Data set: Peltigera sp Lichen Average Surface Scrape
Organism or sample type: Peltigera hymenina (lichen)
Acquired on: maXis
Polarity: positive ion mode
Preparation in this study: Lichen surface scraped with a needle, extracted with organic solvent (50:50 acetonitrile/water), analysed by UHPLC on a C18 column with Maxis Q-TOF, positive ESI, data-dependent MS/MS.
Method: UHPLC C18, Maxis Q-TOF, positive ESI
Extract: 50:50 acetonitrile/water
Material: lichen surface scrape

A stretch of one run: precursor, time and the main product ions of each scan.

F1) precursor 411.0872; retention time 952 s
109.1009 51
123.1186 43
150.0865 53
173.0069 47
189.0765 45
192.2066 55
196.0279 66
221.1134 44
225.2673 45
237.7431 56
245.0970 39
254.1469 40
284.1064 49
286.7999 44
333.1821 42
337.0041 53
337.1941 47
342.2493 47
342.9787 40
344.0706 49
353.3175 53
356.7151 61
371.1659 100
373.7780 58
387.2028 54
395.2772 44
400.8366 42
407.0530 60
409.1880 79
409.3451 44

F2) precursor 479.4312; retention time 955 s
101.0393 13
103.0580 13
125.1083 13
133.0870 11
171.0226 11
198.9644 14
211.1214 13
225.1394 42
227.1498 14
239.1534 15
247.9528 13
262.2407 11
266.1974 14
304.3030 13
316.1622 15
322.3324 14
336.7769 10
343.1376 12
346.8779 11
363.1222 11
372.7582 13
376.7187 15
394.1850 11
396.1118 12
411.1060 12
421.3599 71
422.3680 31
429.7554 12
435.3104 11
439.8277 11
450.9884 11
459.4133 18
461.4230 100
462.3017 12
462.4286 60
477.3134 12

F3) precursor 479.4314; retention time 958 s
46.9968 5
125.1074 16
149.0175 5
169.0447 8
169.0809 6
225.0455 5
225.1449 11
226.1397 6
236.0237 5
249.0348 9
280.0938 6
321.3300 9
322.3270 7
337.1417 5
372.3965 5
405.3787 6
411.4685 6
421.3157 6
421.3588 23
422.3582 9
423.3776 7
435.2308 6
436.9807 6
439.1469 6
443.7720 5
445.7238 7
447.9410 6
457.3756 5
459.3187 6
461.4266 56
462.4319 14
463.4251 9
463.4743 6
464.4518 5
477.2439 7
479.4361 100

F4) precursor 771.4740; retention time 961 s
174.9364 76
252.8824 88
294.9467 75
313.0350 80
398.0719 71
405.1278 76
430.8999 73
431.3214 78
488.8245 98
498.8874 69
635.7716 71
685.5033 73
703.2037 100
718.8279 71
732.4137 69
752.2937 94
767.5358 80

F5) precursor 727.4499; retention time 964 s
124.1096 3
147.1140 3
179.0640 4
207.1348 3
207.8544 4
220.9708 3
267.0779 4
294.9424 3
301.1307 3
319.1452 4
365.2984 3
397.3166 4
450.2064 3
451.0979 4
456.8611 3
467.0810 3
468.3163 3
476.3924 3
480.2274 3
494.2285 3
497.1266 3
537.9146 3
583.8351 3
592.7999 3
600.5740 3
628.6934 3
643.2643 5
681.4531 3
685.4379 5
686.4114 5
686.7578 3
697.2817 3
705.9859 3
723.4706 5
725.1365 4
727.4575 100

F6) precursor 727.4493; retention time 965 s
104.1074 30
133.9772 30
153.0957 38
171.1113 33
226.9530 63
227.9547 30
239.9299 36
243.1097 29
249.2146 41
301.1474 41
318.2859 31
330.1696 33
333.2254 33
369.1246 32
379.0060 33
386.8188 37
426.1819 33
454.2791 40
489.4579 31
499.3889 30
515.7781 31
526.1494 29
526.9212 32
574.0428 39
619.6942 29
624.3802 31
624.8180 30
642.3624 29
652.5164 29
658.9791 34
665.4736 30
685.4301 100
694.4112 29
698.6661 29
723.6647 29
725.9099 33

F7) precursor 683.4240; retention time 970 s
120.9570 2
183.0842 3
199.0964 2
221.0982 2
225.0997 2
239.1657 2
267.1725 2
283.2275 2
284.1125 2
288.1357 2
321.2575 2
329.0780 2
330.8206 2
332.1795 2
338.6753 2
374.8092 2
381.7967 2
392.4325 2
397.7218 2
419.2086 2
419.9221 2
445.0273 3
467.3137 2
496.9451 2
540.1609 2
542.2723 3
544.6387 2
559.8253 2
567.7743 2
609.8385 3
618.0397 2
653.9706 2
659.9955 2
673.6100 2
681.8954 2
683.4326 100

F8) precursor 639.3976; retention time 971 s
142.9364 72
171.0997 60
201.0757 55
214.1107 47
216.1045 56
241.2603 48
271.1564 49
287.1434 69
293.2259 56
294.2766 51
296.9458 49
329.2153 64
337.1424 49
358.6795 74
359.2640 64
367.1309 52
378.9515 50
391.1935 100
444.9393 50
445.8466 48
466.3033 47
481.3321 49
491.8250 59
502.0341 49
504.1367 53
521.4434 51
535.2411 57
539.2548 50
552.0026 51
554.0106 52
563.3866 50
568.0211 74
606.4225 69
610.5172 53
612.7076 53
637.3678 53

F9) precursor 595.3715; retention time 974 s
59.9991 2
127.0368 3
133.9747 3
152.0726 2
156.0748 2
158.9851 3
183.1002 2
186.0748 2
199.1917 2
215.0872 2
227.1227 3
229.1037 2
235.1258 2
270.1342 3
303.1511 2
316.6717 2
319.2270 2
331.1601 2
334.2610 2
339.1916 2
351.1499 2
359.0373 2
411.0854 2
417.3113 2
431.3036 2
460.2409 2
476.3794 2
484.0339 2
508.4758 2
509.2859 5
525.6508 3
533.8185 2
537.2961 2
570.0002 2
584.8069 2
595.3802 100

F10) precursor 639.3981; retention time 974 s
141.0531 4
152.9649 4
155.0619 5
167.0349 4
184.0657 3
200.0917 4
215.0930 4
220.9205 4
227.1106 3
258.1439 4
259.1093 4
269.2454 3
319.9493 4
365.7284 4
370.3869 5
451.3177 3
466.8831 3
494.7552 5
506.2253 4
513.2623 4
514.2910 4
522.5933 4
529.8986 4
553.1435 3
553.2950 4
597.6071 3
601.4572 5
608.5901 5
618.5836 3
639.4050 100

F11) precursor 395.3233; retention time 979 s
74.0162 6
99.9680 6
121.1061 9
125.1320 8
148.0719 6
155.0903 7
157.0989 11
164.2152 8
167.0920 8
193.0879 7
195.1150 6
209.1282 7
210.1253 8
219.9814 7
234.1357 8
235.1581 10
236.1592 6
242.1581 8
250.9964 6
263.1768 7
267.1633 6
271.1503 8
280.1848 7
311.2310 8
313.2499 6
335.1906 7
347.7800 7
351.3225 7
365.4402 7
375.3103 20
376.3040 12
377.3062 8
379.3242 6
393.2118 100
393.3120 13
395.3231 14

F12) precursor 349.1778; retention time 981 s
123.9834 86
194.1113 69
194.9729 86
260.2141 88
272.7549 96
279.1991 73
287.8453 94
312.1583 100
327.8228 71
331.1284 84
343.8781 92

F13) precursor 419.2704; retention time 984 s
127.0335 3
127.1432 3
149.0203 3
180.0935 2
189.1416 3
195.0948 3
197.8204 3
251.1060 3
261.0331 3
285.9200 3
293.1338 4
317.1782 2
329.9844 3
333.1534 5
349.1723 3
359.2333 3
375.2906 3
375.4487 2
376.3556 2
377.3060 2
383.0262 2
388.9071 3
391.8211 2
396.8445 3
399.1078 3
405.0263 3
417.7504 3
419.2744 100

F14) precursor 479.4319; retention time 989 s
125.1039 7
152.0776 7
167.0608 6
176.8604 6
176.9425 6
183.0546 7
219.2229 6
225.1336 11
237.1078 6
277.9831 6
282.2737 7
290.2986 7
295.1990 6
319.2415 8
321.3424 8
321.9428 6
329.2368 7
376.2479 6
402.9985 6
416.9702 7
421.3567 21
422.3643 11
423.3805 10
424.5189 6
438.4013 6
441.3024 6
461.4253 56
461.4728 7
462.4297 29
463.2951 7
463.4329 12
477.0186 8
477.1794 6
477.2684 12
477.4320 6
479.4388 100

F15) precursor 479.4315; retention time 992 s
150.0495 10
168.0654 7
192.9823 9
225.1375 17
226.1458 7
231.9655 8
237.1444 7
241.1395 11
251.1218 7
255.0767 8
257.9776 8
298.8795 8
306.0760 10
310.8195 8
321.3293 15
323.3117 8
324.3397 7
349.2838 7
359.8033 10
363.8353 8
419.3141 8
421.3512 8
422.3637 16
424.3586 8
429.3713 8
436.9768 7
441.2895 7
443.2819 7
457.8102 8
459.4214 8
461.4244 52
462.4268 51
463.4196 7
470.4508 9
477.1529 8
479.4361 100

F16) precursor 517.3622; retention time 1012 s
169.0373 72
183.1005 72
210.1942 64
211.0435 62
226.9640 84
233.1891 90
241.2141 67
251.0749 100
275.0938 66
311.2412 100
313.9931 62
327.1421 78
335.2557 76
335.8646 66
341.1340 76
367.2455 76
367.3293 60
378.9051 62
384.2276 67
386.3177 60
401.3543 60
403.3105 66
417.9465 66
422.3976 78
437.3853 64
450.2029 78
452.1772 93
457.3299 64
470.2064 57
496.4353 64
501.4948 76
515.3486 66
515.4032 48

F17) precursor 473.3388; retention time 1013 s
130.0780 8
138.9667 5
139.0465 7
154.8070 7
158.9552 5
183.8932 5
186.0723 8
186.2213 5
198.9786 5
200.9488 5
231.0694 6
239.1935 6
244.2685 5
248.7182 5
251.1663 5
261.2265 6
261.9895 5
311.1569 7
320.1990 5
322.1537 7
331.8642 5
339.8339 7
345.3266 5
383.2684 11
389.0174 13
391.0145 5
394.1931 7
417.2916 6
420.4707 7
435.2691 5
456.2621 5
470.3349 10
471.2591 7
471.3343 7
473.3434 100

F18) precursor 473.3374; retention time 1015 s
168.1483 9
187.0674 9
206.1081 7
226.9780 6
227.9907 5
240.9672 7
243.9607 7
244.9944 4
260.7604 6
269.2524 7
273.0049 6
306.0069 6
309.1969 6
311.0306 7
337.8519 7
359.1737 6
376.9087 6
384.2745 8
389.0130 13
391.0133 6
391.9283 7
398.0198 7
399.3353 8
405.1233 5
406.7393 6
407.0364 7
430.2097 5
455.3274 6
459.4094 6
471.2632 5
471.3135 11
471.3500 7
473.3418 100

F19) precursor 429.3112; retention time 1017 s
103.9571 4
111.1181 6
125.0962 3
125.1273 3
143.0697 5
151.0377 4
158.9576 3
165.0443 5
175.9774 4
189.1583 4
205.0264 4
218.9960 4
225.1624 4
226.9525 4
254.8477 4
255.1151 4
264.1458 4
291.1641 4
292.9464 4
303.2138 4
310.3533 5
329.2441 4
357.0265 5
359.1885 6
363.2170 4
364.3749 4
366.2047 4
380.3358 4
382.7930 5
389.0208 4
398.9691 4
411.2795 4
424.3221 4
426.3745 5
427.3181 10
429.3173 100

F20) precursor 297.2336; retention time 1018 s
115.9618 43
137.1355 50
151.0399 63
158.9525 39
165.0526 31
166.0615 100
175.2125 36
181.0190 39
184.8822 38
227.0448 32
232.9883 37
239.1594 38
239.9326 50
249.9909 32
250.9863 45
252.8597 37
255.9008 63
257.2398 37
265.0165 30
280.0109 45
281.0110 32
283.0318 41
283.1749 39

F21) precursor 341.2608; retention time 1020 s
46.0372 3
88.0758 2
126.9934 3
132.9861 2
157.8204 3
163.0667 3
221.0983 3
225.2641 3
252.0156 2
254.1084 3
260.9371 3
269.8111 3
271.2187 3
297.2340 3
301.1317 2
316.0102 3
321.3148 3
324.2864 3
327.2128 3
330.1116 4
339.1371 3
339.2141 3
339.2434 2
341.2650 100

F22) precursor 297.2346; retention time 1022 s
85.9075 4
146.1020 4
146.9959 4
147.1142 3
162.1606 5
163.9141 3
165.0449 3
184.8841 4
197.1578 3
201.0898 4
207.2010 4
212.0421 4
226.1132 3
226.1431 3
226.9886 3
234.8942 3
239.2396 4
240.9575 3
258.2433 4
276.8693 3
283.0267 2
288.1764 4
295.0043 3
295.1718 3
295.2231 3
297.2387 100

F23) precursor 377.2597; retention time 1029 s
56.9720 56
158.9680 69
171.0334 55
191.8179 83
199.1559 84
209.1283 67
211.0063 75
226.0209 61
226.9585 91
242.9146 58
251.1794 61
253.2150 83
302.1618 62
307.1381 52
309.1945 62
310.8872 77
316.7720 70
317.1830 75
329.2485 67
337.0225 61
338.1671 59
340.1171 55
342.2899 78
347.8878 77
353.6732 67
370.8671 61
371.0089 100
374.2931 80
375.1493 70
375.2457 62

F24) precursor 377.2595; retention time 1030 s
89.1195 82
111.1122 84
122.0192 96
133.0989 67
141.0844 71
149.0255 69
155.9611 64
173.1249 82
174.9998 93
184.8825 80
199.0353 75
199.1420 78
208.9097 76
222.2576 64
226.9556 80
232.1665 82
240.1247 64
282.2512 91
283.0643 75
283.8317 67
293.0495 67
293.1824 65
306.0982 100
306.8926 64
308.8798 64
309.2236 75
310.2000 64
315.1518 76
317.3747 91
339.1411 78
355.1085 67
374.3038 64
374.3771 80
375.2410 76
375.3046 62

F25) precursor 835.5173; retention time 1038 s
117.1501 8
150.1326 8
158.9626 16
172.9201 9
173.0763 100
174.0766 17
226.9505 16
236.9056 8
261.1267 9
285.1871 8
318.1756 7
371.1767 7
415.3542 8
430.9197 10
470.3692 8
496.9762 11
534.3389 7
621.9252 9
632.2823 10
671.0090 9
693.4562 8
697.9343 9
702.8629 13
768.7808 8
778.6686 8
831.8600 8
835.5093 9

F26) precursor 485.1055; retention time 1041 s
119.0342 3
135.0322 3
141.8346 2
147.1143 2
151.0243 3
167.9988 2
177.1387 3
188.0516 4
217.1125 2
223.0621 2
228.2074 2
243.9609 2
245.0876 2
261.1400 2
311.9301 3
353.1715 2
357.3343 2
417.6784 3
423.4459 3
431.7885 2
437.2609 2
441.3136 2
455.4509 3
469.8133 3
481.8088 3
482.3507 2
482.4337 2
483.1486 2
483.2722 2
483.3085 3
483.4277 3
485.1125 100

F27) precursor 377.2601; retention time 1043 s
90.9797 62
98.8666 82
113.1268 67
120.1355 51
125.1340 58
137.1288 60
149.0180 52
175.0338 53
188.0789 68
191.0329 56
194.0321 70
217.1037 66
225.1120 74
226.0447 55
226.9523 56
227.1922 56
243.2030 59
245.1094 67
245.2247 64
282.7660 58
297.2618 55
301.0935 51
306.8992 75
307.2480 74
309.2061 70
309.2530 64
311.1222 67
323.2768 52
325.1870 60
339.1925 56
366.0530 58
372.2724 51
373.0779 51
375.1606 53
375.2377 52
375.2929 100

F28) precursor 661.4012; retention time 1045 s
185.1096 32
226.9489 34
252.8756 42
301.7357 41
335.1862 68
336.1964 40
337.2044 38
341.2110 35
349.8274 38
365.8695 35
377.2636 35
383.1310 40
431.2751 35
439.2052 36
441.7625 33
456.9636 32
462.2485 44
465.3522 35
479.2513 32
491.2953 39
495.2579 100
510.3495 32
524.3788 32
525.4048 34
541.7394 41
548.3236 93
551.3256 32
572.7410 34
607.3490 34
607.3844 63
617.5005 33
618.4145 34
642.3717 39
643.5375 35
657.4107 40
659.4778 34

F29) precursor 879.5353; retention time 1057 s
53.0748 7
115.8676 6
154.8615 7
217.1029 100
218.1031 14
226.9567 7
271.9896 7
300.8756 6
321.2434 6
337.1498 6
386.3216 6
409.1553 11
460.8182 6
467.7616 7
599.4545 5
599.5023 6
637.3576 7
673.9256 8
741.3762 6
741.5062 5
747.8882 6
767.5179 8
813.5184 6
815.3417 5
833.2446 6
875.6365 6
876.8177 7

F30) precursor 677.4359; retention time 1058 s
124.0652 9
135.0087 9
163.0486 11
173.0764 10
184.8901 8
189.0403 9
197.9828 8
226.9450 9
227.2215 8
242.1294 9
265.9633 7
277.0377 8
281.2376 8
289.1396 8
301.0753 11
311.2474 7
313.9537 8
371.1685 9
372.1662 8
380.8828 9
384.8552 10
385.1754 7
456.3335 11
456.6949 8
467.0291 8
495.2642 10
574.5660 8
634.8664 8
657.6578 8
674.5186 7
675.4526 7
675.6509 5
677.4404 100
